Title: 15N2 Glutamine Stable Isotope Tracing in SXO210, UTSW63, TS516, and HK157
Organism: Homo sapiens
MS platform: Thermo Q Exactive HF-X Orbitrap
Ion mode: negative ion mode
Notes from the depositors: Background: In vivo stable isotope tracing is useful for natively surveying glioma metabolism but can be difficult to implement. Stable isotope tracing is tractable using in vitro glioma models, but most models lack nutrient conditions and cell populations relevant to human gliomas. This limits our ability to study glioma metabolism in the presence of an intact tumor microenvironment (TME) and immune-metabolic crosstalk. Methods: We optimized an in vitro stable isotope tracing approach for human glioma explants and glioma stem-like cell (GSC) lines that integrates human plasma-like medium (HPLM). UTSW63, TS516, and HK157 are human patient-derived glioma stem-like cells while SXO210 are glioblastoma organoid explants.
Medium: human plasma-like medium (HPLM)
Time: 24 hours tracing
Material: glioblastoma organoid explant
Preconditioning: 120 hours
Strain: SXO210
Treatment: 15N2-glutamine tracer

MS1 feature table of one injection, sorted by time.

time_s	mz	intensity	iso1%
282	146.025	2.9e5	-
282	145.050	2.7e5	-
282	314.161	2.2e5	-
282	174.955	4.0e4	-
283	615.339	5.5e4	-
283	145.014	5.1e4	-
284	232.924	2.3e5	-
284	186.077	5.9e4	-
284	292.891	5.7e4	-
284	384.971	4.6e4	-
286	148.061	3.6e5	-
286	120.066	5.5e4	-
286	311.975	4.5e4	-
286	266.010	4.0e4	-
287	84.951	4.6e5	-
287	360.990	4.2e4	-
287	154.051	4.1e4	-
287	167.932	4.0e4	-
288	257.176	1.1e5	-
289	151.061	3.0e5	-
289	79.957	1.9e5	-
289	219.051	5.4e4	-
289	148.906	4.4e4	-
290	249.018	1.1e5	-
290	244.941	8.5e4	-
290	145.087	8.3e4	-
290	165.015	6.3e4	-
290	216.919	5.8e4	-
290	111.975	5.8e4	-
290	169.834	5.6e4	-
290	137.066	5.1e4	-
291	601.323	4.3e5	32
291	300.158	2.5e5	37
291	95.952	1.1e5	-
291	195.953	6.5e4	-
291	322.063	4.6e4	-
291	416.022	4.4e4	-
293	227.104	1.5e5	-
293	165.058	1.3e5	-
293	301.165	1.1e5	-
293	94.998	8.7e4	-
293	119.059	7.8e4	-
293	526.165	7.8e4	-
293	94.979	4.7e4	-
294	155.037	4.0e4	-
295	195.087	4.3e4	-
295	124.051	4.2e4	-
295	378.880	4.1e4	-
295	155.037	4.1e4	-
296	309.101	6.2e5	9
296	403.197	1.1e5	24
296	162.031	6.9e4	-
296	208.934	6.7e4	-
297	144.066	7.9e4	-
297	124.003	5.9e4	-
297	130.059	4.1e4	-
297	227.165	4.0e4	-
298	243.062	5.6e4	-
298	442.993	4.2e4	-
300	161.045	5.1e4	-
300	203.056	4.8e4	-
300	465.286	4.4e4	-
300	140.072	4.0e4	-
300	90.010	4.0e4	-
301	196.065	1.5e5	-
301	165.058	9.7e4	-
301	141.048	4.9e4	-
302	79.957	1.1e5	-
302	115.015	8.6e4	-
302	225.208	8.6e4	-
304	200.002	2.2e5	-
304	96.009	2.0e5	-
304	313.017	6.7e4	-
304	124.004	6.0e4	-
304	253.129	5.3e4	-
304	313.150	4.7e4	-
305	232.924	4.6e5	-
305	154.947	2.7e5	-
305	587.307	2.3e5	-
305	292.891	1.6e5	-
305	370.868	9.2e4	-
305	119.059	8.4e4	-
305	293.150	6.9e4	-
305	174.955	6.8e4	-
305	101.080	5.9e4	-
305	254.961	4.2e4	-
307	135.031	4.2e5	-
307	112.040	6.0e4	-
309	164.980	6.8e4	-
309	264.031	5.7e4	-
310	588.311	7.8e4	-
310	207.087	7.7e4	-
310	165.015	4.9e4	-
311	94.998	6.4e4	-
312	103.040	5.6e5	6
312	79.957	7.4e4	-
314	83.025	5.4e5	-
314	232.924	2.4e5	-
314	196.065	1.6e5	-
314	212.023	8.1e4	-
